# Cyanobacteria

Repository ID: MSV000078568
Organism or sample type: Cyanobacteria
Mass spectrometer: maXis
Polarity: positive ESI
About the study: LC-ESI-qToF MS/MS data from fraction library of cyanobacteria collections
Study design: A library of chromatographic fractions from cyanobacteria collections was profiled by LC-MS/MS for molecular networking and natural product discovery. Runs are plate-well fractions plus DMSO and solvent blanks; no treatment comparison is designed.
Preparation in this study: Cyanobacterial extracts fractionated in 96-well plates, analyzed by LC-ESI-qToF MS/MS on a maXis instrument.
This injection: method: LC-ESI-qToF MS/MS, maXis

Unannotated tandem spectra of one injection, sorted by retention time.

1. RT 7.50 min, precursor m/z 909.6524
(158.9631,89)
(200.9453,58)
(216.9198,71)
(218.9185,61)
(226.9507,480)
(254.7830,81)
(294.9442,63)
(362.9236,155)
(371.1819,58)
(413.2764,104)
(414.2733,57)
(430.9102,112)
(437.1450,63)
(498.9119,74)
(508.5806,109)
(509.5963,57)
(520.4973,61)
(522.6011,56)
(538.7557,57)
(592.3835,63)
(634.8868,110)
(641.0463,59)
(702.8608,109)
(770.8506,74)
(771.8633,66)
(906.9993,68)
(907.7991,56)
(909.6484,999)

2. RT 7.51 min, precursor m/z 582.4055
(140.0718,112)
(158.9719,80)
(226.9508,194)
(232.1259,91)
(242.2854,89)
(242.9318,95)
(243.9454,84)
(264.2362,87)
(271.1581,84)
(288.9186,87)
(326.2986,85)
(343.1651,82)
(379.9178,137)
(411.2411,95)
(451.3734,192)
(455.9663,85)
(518.3422,99)
(520.3974,97)
(548.3500,82)
(554.3403,87)
(557.2912,85)
(565.3627,85)
(579.2489,106)
(579.8622,80)
(579.9199,91)
(580.4394,118)
(580.6370,120)
(582.4004,999)

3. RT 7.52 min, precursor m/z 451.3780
(117.0166,51)
(169.0271,70)
(172.1015,70)
(174.9878,47)
(183.9364,90)
(194.1875,57)
(194.9931,58)
(200.9597,61)
(248.8939,71)
(251.2588,49)
(261.0210,51)
(283.1574,46)
(293.1866,50)
(350.8166,50)
(362.3980,105)
(377.2340,61)
(380.9924,54)
(381.2976,47)
(387.1346,57)
(407.3528,61)
(412.9587,57)
(413.2604,53)
(414.2639,61)
(414.3550,79)
(432.4438,47)
(448.3969,47)
(449.3371,58)
(451.3759,999)

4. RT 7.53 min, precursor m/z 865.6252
(139.1128,63)
(155.1069,57)
(158.9783,95)
(200.9541,69)
(216.9301,59)
(226.9548,69)
(241.1751,69)
(242.9243,57)
(253.0616,62)
(291.9102,70)
(313.0324,70)
(377.2340,63)
(388.8527,76)
(430.9160,65)
(476.4832,59)
(488.9435,57)
(511.3588,62)
(530.2729,73)
(592.8287,82)
(692.8668,70)
(701.4044,63)
(727.7675,67)
(730.9651,86)
(752.9063,62)
(801.6393,69)
(837.9833,62)
(861.6220,59)
(865.6227,999)

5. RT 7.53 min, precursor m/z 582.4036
(115.0915,49)
(117.0920,45)
(118.1106,40)
(144.0735,55)
(173.1788,41)
(175.9553,61)
(226.9528,205)
(226.9858,45)
(227.1657,40)
(243.9023,47)
(249.1640,48)
(269.3169,53)
(272.1885,44)
(379.9211,46)
(407.4171,43)
(446.8910,43)
(451.3801,46)
(501.3686,42)
(513.4210,72)
(515.8416,42)
(515.8777,46)
(538.6642,54)
(565.0941,52)
(566.6373,42)
(575.3773,48)
(579.3594,43)
(580.4402,69)
(582.4020,999)

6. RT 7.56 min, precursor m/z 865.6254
(162.9966,76)
(179.0278,80)
(200.9568,73)
(226.9508,150)
(241.1162,84)
(294.9522,90)
(320.8637,79)
(362.3295,71)
(362.9202,76)
(390.8668,73)
(430.9098,91)
(472.4516,67)
(472.8626,70)
(482.2820,68)
(524.5462,73)
(592.8328,73)
(596.2603,74)
(647.3098,73)
(661.8109,101)
(683.1680,65)
(733.5762,76)
(740.9138,67)
(804.8647,65)
(809.5121,96)
(861.5466,71)
(861.6622,111)
(864.0295,70)
(865.6201,999)

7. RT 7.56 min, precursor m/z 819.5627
(156.1519,155)
(158.9645,123)
(226.9491,306)
(310.8391,132)
(344.1393,160)
(395.0759,123)
(398.4452,132)
(404.9342,157)
(418.2729,135)
(427.2811,283)
(430.9060,272)
(441.3201,160)
(450.2821,146)
(519.1503,137)
(591.3190,132)
(616.4779,123)
(634.8682,137)
(686.4404,152)
(699.2925,135)
(717.4550,999)
(718.4539,283)
(719.4665,126)
(729.1848,135)
(749.9109,126)
(782.5131,157)
(817.0359,275)
(817.5262,160)
(819.5579,598)

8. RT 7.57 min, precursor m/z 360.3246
(146.0122,50)
(158.9635,676)
(159.9747,71)
(194.0548,68)
(202.1150,47)
(219.0954,54)
(221.1088,51)
(226.9166,51)
(226.9504,571)
(302.2750,59)
(315.8410,60)
(316.1770,55)
(317.1934,78)
(345.8432,55)
(357.1473,83)
(358.0737,40)
(358.1481,67)
(358.3435,79)
(358.4271,58)
(360.3223,999)

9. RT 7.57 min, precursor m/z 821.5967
(159.9646,46)
(226.9517,310)
(228.0121,45)
(235.1252,55)
(258.9068,62)
(265.9378,52)
(265.9667,52)
(279.9815,44)
(332.1917,66)
(345.1700,43)
(346.7838,48)
(350.8684,49)
(413.2697,53)
(430.9293,67)
(465.2257,60)
(487.7288,44)
(489.3303,43)
(570.8035,61)
(647.3958,44)
(717.4518,299)
(718.4580,135)
(752.4907,61)
(773.8420,53)
(785.5576,53)
(801.5315,46)
(819.5546,219)
(819.6197,45)
(821.5978,999)

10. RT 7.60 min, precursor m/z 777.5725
(158.9667,48)
(200.9478,71)
(218.9203,44)
(226.9507,56)
(285.0965,38)
(306.8877,35)
(318.8655,40)
(360.9414,41)
(371.1636,44)
(430.9122,38)
(432.9127,35)
(456.8860,36)
(467.5473,35)
(510.3563,43)
(570.2913,36)
(575.1224,47)
(642.1723,39)
(652.3941,42)
(660.7924,36)
(683.0601,41)
(708.4788,46)
(708.9613,53)
(744.4837,39)
(774.9955,36)
(775.5334,85)
(775.8801,111)
(776.0374,44)
(777.5694,999)

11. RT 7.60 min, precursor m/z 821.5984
(169.0402,81)
(185.9528,74)
(200.9487,87)
(226.9502,358)
(228.1508,112)
(241.0935,96)
(316.1989,74)
(328.1102,92)
(371.2060,81)
(376.2842,101)
(385.1720,85)
(447.9214,94)
(462.3040,78)
(514.8771,87)
(545.1503,76)
(549.3492,81)
(552.8576,94)
(606.3918,74)
(611.7646,80)
(705.4537,94)
(717.4494,206)
(718.4509,116)
(749.8361,89)
(752.4977,92)
(753.0031,83)
(786.5668,90)
(819.5728,338)
(821.5956,999)

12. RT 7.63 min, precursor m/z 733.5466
(158.9628,123)
(161.1272,75)
(226.9486,226)
(265.1790,79)
(321.8715,80)
(324.1927,138)
(338.8114,85)
(346.7917,77)
(362.9201,182)
(391.1034,80)
(430.9171,198)
(432.9206,85)
(561.7265,79)
(566.8934,118)
(576.8965,84)
(598.3912,106)
(642.4341,79)
(664.4390,110)
(664.9230,77)
(665.4191,77)
(667.0526,87)
(730.4858,300)
(730.9769,228)
(731.4335,80)
(731.4803,269)
(731.5436,256)
(731.9777,133)
(733.5455,999)

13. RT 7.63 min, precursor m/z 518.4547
(158.9722,442)
(161.0515,264)
(224.9368,247)
(226.8989,327)
(226.9488,362)
(237.1131,212)
(242.9337,212)
(252.8749,258)
(270.3163,505)
(298.3063,270)
(336.3580,258)
(362.9325,253)
(378.8902,224)
(398.2868,224)
(404.8105,212)
(451.3860,235)
(457.3749,224)
(472.2835,212)
(474.8341,304)
(483.8046,299)
(488.3235,264)
(502.6930,218)
(507.3439,230)
(515.3382,402)
(515.3699,390)
(516.2874,258)
(516.5044,287)
(518.4548,999)

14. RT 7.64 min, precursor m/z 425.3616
(137.8782,70)
(191.9037,102)
(199.0370,70)
(201.0438,65)
(205.1616,64)
(214.2471,65)
(220.9249,59)
(226.9485,104)
(231.8892,64)
(279.1158,73)
(309.2335,73)
(315.1581,62)
(333.0039,64)
(340.2182,61)
(341.2247,90)
(375.6845,62)
(377.0859,69)
(378.2809,62)
(384.2609,59)
(385.1714,85)
(385.2263,125)
(390.2288,78)
(405.0093,67)
(422.2290,62)
(422.3271,61)
(423.2268,76)
(423.4268,67)
(425.3592,999)

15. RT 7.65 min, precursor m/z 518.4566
(133.0883,213)
(135.0561,204)
(216.9118,209)
(226.9517,771)
(243.9357,204)
(244.9282,199)
(269.9990,233)
(284.9071,199)
(330.8506,213)
(362.9246,611)
(393.2932,194)
(395.7200,257)
(424.2719,199)
(431.7688,194)
(435.1661,252)
(450.3275,252)
(451.3585,194)
(452.3610,267)
(453.1648,213)
(482.3158,291)
(498.5682,276)
(514.9770,247)
(515.3538,432)
(516.2964,238)
(516.3671,238)
(516.5117,271)
(516.5497,204)
(518.4500,999)

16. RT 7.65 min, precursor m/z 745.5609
(200.9507,86)
(226.9474,151)
(227.9471,70)
(263.1469,76)
(283.8098,73)
(362.9263,289)
(371.1623,76)
(388.8475,70)
(409.2816,73)
(472.9163,149)
(505.0408,70)
(514.3630,70)
(540.8817,75)
(542.9928,78)
(556.5297,71)
(634.8833,75)
(642.4368,75)
(681.9083,90)
(708.4548,73)
(709.3756,999)
(709.9876,70)
(710.3900,127)
(717.3878,70)
(724.7834,70)
(743.3964,97)
(743.5305,84)
(743.9634,76)
(745.5596,349)

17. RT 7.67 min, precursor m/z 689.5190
(135.0583,70)
(158.9641,76)
(184.8870,109)
(226.9520,186)
(229.9899,76)
(315.2357,67)
(321.8559,65)
(417.2996,79)
(420.9539,83)
(489.7693,108)
(533.3549,67)
(556.8722,73)
(618.5036,102)
(620.4141,74)
(645.7546,71)
(652.4164,76)
(664.1235,71)
(669.4399,74)
(686.4429,579)
(686.5544,81)
(686.5980,73)
(686.9521,487)
(687.0142,70)
(687.4465,446)
(687.5093,169)
(687.7405,74)
(687.9532,71)
(689.5128,999)

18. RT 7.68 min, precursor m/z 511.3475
(107.0824,73)
(214.1480,89)
(226.9535,78)
(232.1285,88)
(242.9141,79)
(262.8628,78)
(266.9014,69)
(284.2969,71)
(285.2598,69)
(306.8850,130)
(320.8784,74)
(331.0240,74)
(343.1424,71)
(376.8771,81)
(395.2054,98)
(405.8626,73)
(406.3639,83)
(441.3055,76)
(465.2588,76)
(489.8178,71)
(490.4560,74)
(508.3015,79)
(508.4594,84)
(508.5793,999)
(509.1501,78)
(509.3130,672)
(509.5792,687)
(511.3438,521)

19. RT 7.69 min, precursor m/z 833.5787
(158.9625,189)
(169.0446,80)
(169.0819,66)
(194.1237,59)
(195.1065,59)
(197.0779,106)
(211.1331,62)
(213.0732,62)
(226.9516,275)
(228.1486,83)
(241.1650,70)
(285.1278,96)
(318.1716,84)
(345.1421,70)
(362.9252,80)
(373.1787,131)
(399.2351,87)
(430.9123,126)
(475.3027,83)
(519.3373,62)
(566.8964,95)
(591.3487,88)
(605.3605,72)
(619.3685,68)
(634.8671,138)
(702.8608,144)
(831.5413,86)
(833.5709,999)

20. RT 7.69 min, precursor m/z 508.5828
(135.8876,67)
(136.0709,72)
(157.0829,75)
(205.0789,62)
(215.1014,80)
(226.9491,75)
(234.9996,61)
(268.3046,65)
(270.3293,70)
(298.1678,65)
(306.8934,87)
(329.1838,64)
(361.3029,74)
(371.1582,107)
(372.1827,88)
(409.7366,61)
(425.0715,62)
(437.2608,61)
(438.3476,84)
(446.4844,65)
(472.2559,61)
(475.8098,75)
(492.5435,106)
(505.1928,62)
(505.4480,81)
(506.4551,84)
(506.5624,67)
(508.5806,999)

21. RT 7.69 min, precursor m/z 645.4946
(152.0411,88)
(154.0425,98)
(173.1128,74)
(223.0923,72)
(226.9481,111)
(362.1166,86)
(372.1661,90)
(379.7608,74)
(404.8932,76)
(417.2672,93)
(436.9779,83)
(442.8694,83)
(461.4381,77)
(480.5474,84)
(508.1402,77)
(511.2986,74)
(562.3708,81)
(576.3900,127)
(609.3870,93)
(614.3882,79)
(641.7359,113)
(642.4218,999)
(642.5361,128)
(642.9222,475)
(643.4191,292)
(643.4932,116)
(643.9232,245)
(645.4893,960)

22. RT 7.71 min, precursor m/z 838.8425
(150.9343,93)
(158.9659,343)
(211.1306,97)
(225.2260,93)
(226.9503,999)
(227.9597,167)
(263.1248,125)
(268.9600,95)
(294.9329,125)
(362.9248,436)
(430.9129,383)
(439.1587,110)
(465.0151,99)
(497.8806,102)
(498.8971,218)
(566.8871,607)
(567.9399,110)
(634.8718,224)
(686.4744,95)
(702.8631,567)
(770.8520,152)
(804.9997,102)
(805.7678,104)
(833.1041,95)
(834.5692,127)
(835.5306,167)
(836.0131,104)
(837.0087,104)

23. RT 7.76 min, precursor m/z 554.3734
(133.0911,43)
(158.9669,75)
(216.9260,50)
(226.9505,67)
(279.9221,45)
(298.1691,43)
(352.8909,64)
(362.9365,56)
(363.9305,45)
(402.2963,43)
(417.7407,42)
(418.2455,44)
(430.9173,46)
(485.9125,56)
(494.9644,43)
(519.3372,76)
(529.6688,43)
(531.3600,46)
(534.5529,45)
(547.0289,54)
(551.0389,125)
(551.3083,45)
(551.3732,87)
(551.4971,83)
(551.8314,69)
(551.8881,41)
(552.4854,69)
(554.3721,999)

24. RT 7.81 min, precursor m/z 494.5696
(158.9624,22)
(216.9263,14)
(226.9523,164)
(228.9619,15)
(242.2855,25)
(253.9445,14)
(254.0492,14)
(270.2408,81)
(294.9403,21)
(298.2740,14)
(316.9691,14)
(327.0640,13)
(362.2375,13)
(362.9307,23)
(377.0778,12)
(425.1313,13)
(430.9169,15)
(432.3930,13)
(451.9501,14)
(470.1561,13)
(471.9485,18)
(477.4243,13)
(491.2720,14)
(491.4029,25)
(492.3994,87)
(492.5549,24)
(492.5910,13)
(494.5653,999)

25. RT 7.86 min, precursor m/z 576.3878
(108.0838,50)
(158.9637,79)
(226.9516,163)
(242.9333,51)
(243.9393,45)
(252.8806,48)
(284.2900,44)
(306.8956,49)
(371.1619,64)
(402.9662,46)
(430.9132,44)
(439.1563,48)
(476.4783,50)
(507.1282,81)
(510.9937,48)
(518.4702,43)
(540.3569,127)
(540.5959,52)
(540.8555,46)
(551.7059,54)
(573.3078,50)
(573.3527,51)
(573.4244,95)
(573.5135,68)
(573.9241,50)
(574.4019,44)
(574.4687,44)
(576.3867,999)

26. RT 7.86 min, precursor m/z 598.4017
(147.1204,105)
(157.1257,145)
(158.9662,297)
(214.1514,107)
(218.9216,105)
(226.9518,511)
(227.9609,90)
(243.1691,94)
(294.9369,96)
(312.3037,111)
(336.9271,103)
(362.9246,576)
(363.9373,109)
(430.9179,218)
(438.3443,94)
(487.3298,90)
(531.8544,90)
(532.3610,138)
(562.3794,115)
(566.8754,124)
(573.4022,111)
(576.7044,94)
(595.7402,117)
(595.9345,105)
(596.0511,126)
(596.3981,124)
(596.5958,92)
(598.3964,999)

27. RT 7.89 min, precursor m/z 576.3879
(135.0472,112)
(136.1154,103)
(178.1131,90)
(184.8876,150)
(210.1547,94)
(226.9506,114)
(242.9259,92)
(296.9501,101)
(320.2525,87)
(352.9032,96)
(360.9447,92)
(371.1571,130)
(388.8385,94)
(414.7682,117)
(437.1831,96)
(441.3204,119)
(442.2824,108)
(442.8657,128)
(461.4335,159)
(462.4299,92)
(510.3377,96)
(517.0444,92)
(531.4099,99)
(540.8753,105)
(541.8742,92)
(574.4102,92)
(574.4897,137)
(576.3845,999)

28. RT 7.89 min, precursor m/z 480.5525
(197.0409,82)
(210.9834,92)
(226.9618,76)
(228.2377,136)
(252.8653,88)
(431.9148,126)
(440.9484,84)
(441.2957,212)
(442.2839,65)
(442.3253,52)
(477.3479,99)
(477.4436,92)
(478.4181,80)
(478.5051,78)
(480.5497,999)

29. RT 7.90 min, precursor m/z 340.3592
(114.0861,71)
(187.0940,58)
(253.8789,58)
(254.2793,120)
(261.1179,62)
(285.3011,73)
(295.0773,71)
(303.3037,117)
(321.3140,83)
(337.7132,58)
(338.2437,57)
(338.3429,190)
(340.3570,999)

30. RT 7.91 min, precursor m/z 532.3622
(115.1125,71)
(123.0882,69)
(153.0069,103)
(158.9644,317)
(184.8870,74)
(202.2475,71)
(207.1501,96)
(226.9482,512)
(226.9820,96)
(257.2310,91)
(352.8272,66)
(395.7357,72)
(402.7776,81)
(430.9098,99)
(431.9134,66)
(461.4285,106)
(484.9633,67)
(495.8524,67)
(496.3178,74)
(521.8411,88)
(529.3267,67)
(529.3633,84)
(529.5519,118)
(529.8908,74)
(530.0096,83)
(530.2023,71)
(530.5214,157)
(532.3559,999)

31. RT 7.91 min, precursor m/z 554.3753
(125.1322,89)
(216.9176,95)
(226.9533,184)
(241.2144,79)
(243.1686,106)
(253.7957,79)
(311.2910,81)
(316.1656,91)
(320.7466,79)
(368.2236,93)
(421.9099,83)
(470.1520,85)
(472.9023,135)
(518.3483,143)
(518.8292,100)
(519.3458,201)
(534.6425,89)
(548.3864,89)
(551.0344,95)
(551.3748,137)
(551.5988,93)
(551.6322,102)
(551.6906,110)
(552.3589,91)
(552.3966,104)
(552.6393,106)
(552.8597,89)
(554.3729,999)

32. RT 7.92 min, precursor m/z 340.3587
(135.1138,50)
(163.1512,41)
(194.9952,43)
(203.9633,56)
(223.1993,52)
(239.2589,46)
(245.0558,58)
(284.2927,46)
(301.2199,54)
(321.3158,50)
(322.3274,59)
(328.3755,61)
(338.3373,232)
(340.3566,999)

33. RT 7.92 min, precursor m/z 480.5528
(68.8843,59)
(133.0882,62)
(196.2087,53)
(226.9513,59)
(228.2700,57)
(243.9512,90)
(256.2649,49)
(270.3096,59)
(363.1889,55)
(371.1714,70)
(373.2160,52)
(441.2998,67)
(442.2224,67)
(442.3071,83)
(445.3119,69)
(465.2460,56)
(466.4314,69)
(478.1999,56)
(480.5479,999)

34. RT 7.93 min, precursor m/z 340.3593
(111.0790,33)
(125.0943,29)
(156.1404,29)
(208.1021,40)
(229.1578,31)
(254.2524,32)
(268.2556,26)
(302.1601,32)
(321.3222,53)
(324.6753,31)
(338.3429,128)
(340.3561,999)

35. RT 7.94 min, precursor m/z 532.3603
(162.9403,81)
(166.0822,81)
(226.9535,352)
(227.9547,79)
(228.2249,81)
(284.3296,97)
(294.9362,122)
(350.8601,81)
(352.8123,103)
(395.7328,93)
(396.2505,81)
(420.8091,99)
(430.9090,112)
(431.9092,99)
(437.8768,81)
(467.1881,79)
(469.2377,99)
(489.3599,93)
(496.3122,108)
(498.9120,114)
(521.3820,83)
(529.3269,97)
(529.3972,134)
(529.8208,118)
(530.3169,182)
(530.3756,174)
(530.5231,184)
(532.3574,999)

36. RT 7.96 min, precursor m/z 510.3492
(158.9655,51)
(242.2918,53)
(284.3135,47)
(296.8915,47)
(298.2715,49)
(306.8930,49)
(308.3320,51)
(311.1969,54)
(361.9924,55)
(362.3636,47)
(362.9471,43)
(371.1657,54)
(372.1728,71)
(435.9603,46)
(441.3036,92)
(442.8514,54)
(469.8037,41)
(490.4711,41)
(491.4579,45)
(493.1454,42)
(506.6531,43)
(507.4417,52)
(507.7960,43)
(507.8812,42)
(507.9798,44)
(508.1458,40)
(508.5807,999)
(510.3458,385)

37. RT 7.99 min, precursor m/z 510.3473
(99.0437,53)
(109.9539,56)
(158.9623,50)
(226.9523,120)
(242.9252,95)
(252.8717,50)
(254.2822,60)
(282.2807,56)
(311.9279,58)
(320.8582,62)
(331.2244,54)
(362.4208,50)
(373.1482,68)
(375.9133,54)
(388.8515,52)
(393.3102,48)
(441.2973,84)
(444.3129,96)
(465.4150,49)
(472.4953,49)
(483.3493,49)
(485.5787,47)
(494.3885,59)
(499.8592,77)
(507.8122,48)
(508.3868,101)
(508.5813,999)
(510.3472,465)

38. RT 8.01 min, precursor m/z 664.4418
(90.9798,86)
(157.1329,75)
(158.9646,245)
(226.9521,325)
(239.0407,75)
(252.8729,118)
(258.0970,97)
(362.9239,110)
(401.2260,72)
(424.8011,78)
(430.9138,151)
(505.3319,73)
(525.8497,99)
(527.3995,75)
(531.0830,78)
(577.0478,97)
(593.3861,78)
(598.4285,99)
(620.4062,121)
(628.3914,83)
(633.4556,118)
(661.4522,197)
(661.9517,80)
(662.3737,107)
(662.4873,73)
(662.5583,110)
(662.6649,73)
(664.4376,999)

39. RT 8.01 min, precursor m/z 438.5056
(226.9433,77)
(252.8806,74)
(298.3502,74)
(371.1628,201)
(372.1704,165)
(384.4524,75)
(399.2394,74)
(420.4121,72)
(421.4282,68)
(435.6938,66)
(436.3088,68)
(438.5036,999)

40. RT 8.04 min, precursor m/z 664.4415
(144.0773,113)
(158.9615,143)
(177.1201,105)
(213.0625,99)
(226.9534,222)
(242.9227,89)
(294.9386,155)
(306.2059,89)
(315.3407,91)
(362.9279,135)
(375.2050,91)
(430.9157,210)
(447.8926,89)
(458.3638,103)
(498.8960,200)
(576.3793,89)
(599.3833,103)
(628.3988,99)
(629.8918,107)
(630.4014,111)
(640.7208,99)
(660.7513,95)
(661.4462,172)
(661.4788,276)
(661.5298,113)
(661.9547,137)
(662.4606,210)
(664.4315,999)

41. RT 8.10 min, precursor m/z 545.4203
(158.9634,80)
(183.0439,45)
(184.8928,42)
(207.0246,42)
(218.1096,42)
(229.1070,42)
(244.9317,42)
(270.9780,47)
(277.1715,55)
(279.2061,48)
(311.9380,45)
(344.8704,45)
(365.8035,42)
(388.8627,60)
(403.2538,47)
(410.8619,45)
(411.1161,42)
(419.2734,75)
(445.2876,42)
(510.3055,43)
(510.3525,46)
(510.8402,63)
(511.3445,51)
(542.3558,84)
(543.3058,50)
(543.3835,66)
(543.6769,44)
(545.4160,999)

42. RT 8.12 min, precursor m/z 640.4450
(158.9619,95)
(226.9531,169)
(247.2355,99)
(271.0042,91)
(283.2607,130)
(303.1924,104)
(320.8619,87)
(336.9453,95)
(362.9204,89)
(371.1705,93)
(439.1577,97)
(442.8596,87)
(489.2993,119)
(527.5628,108)
(540.6605,89)
(542.3322,106)
(570.8555,95)
(574.0326,97)
(576.3889,95)
(576.5131,95)
(606.4165,110)
(606.9059,227)
(607.3952,389)
(608.3863,106)
(632.9254,87)
(636.8939,154)
(637.9165,91)
(640.4469,999)

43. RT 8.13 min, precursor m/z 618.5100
(123.9998,244)
(137.0525,238)
(196.1534,301)
(226.9440,238)
(226.9735,250)
(236.1301,284)
(291.9643,261)
(294.9369,244)
(362.9323,307)
(393.2782,272)
(418.4092,244)
(419.4171,238)
(422.8925,244)
(430.9018,278)
(448.3348,380)
(448.9233,272)
(489.9423,244)
(504.4070,278)
(516.4151,267)
(545.8230,307)
(566.6272,272)
(584.8668,358)
(599.5543,267)
(600.4171,238)
(615.0852,295)
(615.5818,397)
(616.3740,272)
(618.5016,999)

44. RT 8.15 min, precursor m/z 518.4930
(176.0398,59)
(215.1810,59)
(226.9547,82)
(232.1385,51)
(241.8896,59)
(242.9313,63)
(243.9367,62)
(244.0827,59)
(278.7147,63)
(279.2099,51)
(362.9300,57)
(373.2021,59)
(385.1736,83)
(419.2425,51)
(448.3212,54)
(467.5168,61)
(475.4048,78)
(485.8025,61)
(494.6586,68)
(499.9883,75)
(515.3550,191)
(515.4576,127)
(515.8733,57)
(516.2078,66)
(516.3562,121)
(516.5018,58)
(516.6284,64)
(518.4889,999)

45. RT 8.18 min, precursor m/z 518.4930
(144.0733,139)
(226.9492,194)
(242.9117,120)
(243.9400,109)
(268.8792,123)
(270.3141,112)
(318.8756,120)
(352.9013,156)
(379.9246,126)
(381.0037,106)
(381.3300,112)
(385.2415,101)
(417.2316,117)
(422.2258,117)
(460.1107,101)
(460.4181,128)
(475.3963,164)
(476.3698,101)
(477.2911,164)
(482.3125,123)
(482.8109,115)
(494.3217,145)
(515.3477,180)
(515.4570,123)
(516.3548,210)
(516.5599,142)
(516.8133,136)
(518.4936,999)

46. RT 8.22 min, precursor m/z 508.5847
(133.0902,44)
(171.0110,48)
(232.1280,41)
(254.1439,49)
(257.2687,57)
(270.3091,68)
(334.2788,45)
(335.2182,41)
(336.9474,51)
(351.1985,44)
(371.1599,54)
(431.9165,55)
(439.1511,95)
(440.1524,51)
(443.3016,43)
(468.4007,46)
(470.3710,45)
(479.2470,40)
(483.2589,50)
(492.5399,67)
(495.3904,47)
(504.9723,48)
(505.3269,42)
(505.4125,42)
(505.8161,79)
(506.3819,67)
(506.5614,67)
(508.5787,999)

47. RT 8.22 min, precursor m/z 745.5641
(158.9603,473)
(200.9576,251)
(226.9480,421)
(251.1422,280)
(261.1453,269)
(270.2566,251)
(404.9120,240)
(425.2262,275)
(448.8621,269)
(456.8657,280)
(472.9544,269)
(473.3882,251)
(473.9903,292)
(494.5700,479)
(515.7751,275)
(627.4225,257)
(677.4861,245)
(682.5457,269)
(708.4570,362)
(708.9626,286)
(709.3728,999)
(709.4561,532)
(709.9697,362)
(716.9434,304)
(719.8556,269)
(743.4916,269)
(743.5774,286)
(744.0079,269)

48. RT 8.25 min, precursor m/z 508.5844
(184.8865,71)
(213.9203,86)
(226.9503,147)
(238.2558,64)
(257.2622,62)
(265.2550,90)
(293.2768,85)
(306.8894,145)
(371.2914,86)
(373.2188,67)
(378.9961,62)
(430.9202,62)
(439.1522,117)
(440.1396,62)
(440.2105,74)
(441.3039,109)
(465.4035,74)
(483.7838,85)
(499.3356,69)
(499.3667,74)
(505.3109,64)
(505.4686,69)
(506.4041,74)
(506.4713,66)
(506.5570,67)
(508.5793,999)

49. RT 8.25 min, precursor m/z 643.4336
(158.9661,86)
(177.1096,49)
(187.0711,42)
(226.9545,45)
(273.1397,43)
(302.1938,54)
(362.9255,57)
(366.8873,45)
(379.9109,50)
(390.3888,43)
(401.2124,43)
(495.5586,43)
(503.4662,45)
(507.1465,68)
(511.8191,49)
(545.5737,50)
(562.3691,47)
(576.3877,59)
(581.5333,42)
(606.3874,47)
(611.4105,45)
(639.9405,52)
(640.4407,915)
(640.5297,57)
(640.9429,999)
(641.4474,430)
(641.5292,56)
(641.6100,53)

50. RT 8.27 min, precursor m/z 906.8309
(158.9666,162)
(226.9515,999)
(227.9486,111)
(243.2157,101)
(292.9581,89)
(294.9377,148)
(354.9882,99)
(362.9269,194)
(430.1379,142)
(430.9097,172)
(494.5586,97)
(498.8957,210)
(514.7839,95)
(516.8991,95)
(554.3688,109)
(588.2694,97)
(631.2746,109)
(634.8786,210)
(702.8530,257)
(770.8429,176)
(770.8737,336)
(838.8255,111)
(843.6430,93)
(903.4260,526)
(903.6193,158)
(904.4258,360)
(904.5820,127)
(904.6490,97)

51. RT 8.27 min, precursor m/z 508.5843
(125.9329,72)
(140.0343,103)
(141.0487,92)
(226.9556,158)
(234.8994,77)
(238.9518,84)
(254.2799,75)
(270.3103,94)
(284.2531,72)
(306.9045,94)
(371.1655,175)
(372.1725,79)
(438.2527,88)
(439.1466,105)
(439.2031,75)
(439.3907,83)
(462.9878,73)
(465.1784,92)
(468.0887,81)
(474.3176,95)
(474.8075,79)
(475.3193,73)
(475.8140,83)
(500.3482,86)
(503.9155,83)
(505.3773,88)
(505.5742,83)
(508.5797,999)
